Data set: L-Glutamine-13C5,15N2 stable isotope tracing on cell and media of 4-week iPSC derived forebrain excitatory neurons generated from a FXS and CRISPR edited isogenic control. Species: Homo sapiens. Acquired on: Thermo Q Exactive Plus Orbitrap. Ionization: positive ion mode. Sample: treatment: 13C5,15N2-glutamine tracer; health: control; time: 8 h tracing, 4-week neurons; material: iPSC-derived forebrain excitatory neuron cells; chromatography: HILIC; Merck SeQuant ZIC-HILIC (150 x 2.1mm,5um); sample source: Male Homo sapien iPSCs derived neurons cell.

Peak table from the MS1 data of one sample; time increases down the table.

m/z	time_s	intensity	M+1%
470.271	748	1.2e5	-
75.094	748	5.1e4	-
165.114	748	4.9e4	-
110.072	749	6.4e5	-
267.113	749	1.3e5	-
212.106	749	9.9e4	-
506.259	749	7.4e4	-
127.050	749	6.7e4	-
185.165	749	3.6e4	-
74.061	751	7.5e5	-
112.076	751	2.4e5	-
483.275	751	1.5e5	-
413.164	751	1.1e5	-
521.234	751	1.1e5	-
214.099	751	8.3e4	-
360.167	751	7.9e4	-
545.250	751	7.0e4	-
435.146	751	6.7e4	-
168.069	751	6.4e4	-
152.107	751	5.5e4	-
393.139	751	5.0e4	-
315.200	751	5.0e4	-
232.118	751	4.8e4	-
147.106	752	2.2e5	-
377.162	752	1.2e5	-
673.344	752	9.1e4	-
461.293	752	7.9e4	-
252.138	752	4.1e4	-
234.077	754	7.5e5	-
337.170	754	5.6e5	-
368.221	754	5.2e5	12
315.188	754	5.2e5	19
210.109	754	3.6e5	-
365.105	754	2.0e5	-
505.257	754	1.7e5	-
101.108	754	1.6e5	-
527.252	754	1.6e5	-
260.072	754	1.0e5	-
293.218	754	8.7e4	-
94.046	754	8.2e4	-
339.167	754	7.2e4	-
499.253	754	5.7e4	-
167.154	754	5.3e4	-
161.092	754	5.2e4	-
148.113	754	5.0e4	-
173.092	754	4.9e4	-
359.164	755	6.2e5	-
153.133	755	3.7e5	-
148.110	755	2.6e5	-
244.098	755	2.5e5	-
136.107	755	2.3e5	-
207.051	755	2.1e5	-
173.129	755	1.8e5	-
89.098	755	1.4e5	-
353.147	755	1.1e5	-
477.270	755	7.7e4	-
201.160	755	7.5e4	-
168.102	755	6.8e4	-
250.101	755	6.7e4	-
363.046	755	6.6e4	-
402.164	755	6.4e4	-
195.088	755	5.8e4	-
290.269	755	5.7e4	-
213.094	755	5.6e4	-
142.061	755	4.1e4	-
169.095	757	7.6e5	8
99.092	757	3.0e5	-
82.066	757	1.7e5	-
185.069	757	1.4e5	-
399.157	757	9.5e4	-
225.052	757	8.7e4	-
582.273	757	8.5e4	-
212.085	757	7.4e4	-
206.067	757	6.5e4	-
127.123	757	4.9e4	-
120.102	757	4.8e4	-
208.170	757	4.7e4	-
133.101	757	4.4e4	-
383.217	757	4.2e4	-
250.051	758	5.3e5	9
331.165	758	1.4e5	-
266.079	758	1.3e5	-
338.172	758	8.6e4	-
259.190	758	7.6e4	-
271.143	758	7.4e4	-
600.283	758	6.7e4	-
91.095	758	5.4e4	-
153.091	758	5.4e4	-
113.060	758	5.3e4	-
314.269	758	4.9e4	-
162.113	758	4.5e4	-
188.092	758	4.4e4	-
251.135	759	3.2e5	-
188.129	759	6.9e4	-
122.060	759	5.2e4	-
110.072	761	7.0e5	-
435.195	761	2.2e5	-
226.086	761	1.4e5	-
211.072	761	7.7e4	-
311.036	761	7.3e4	-
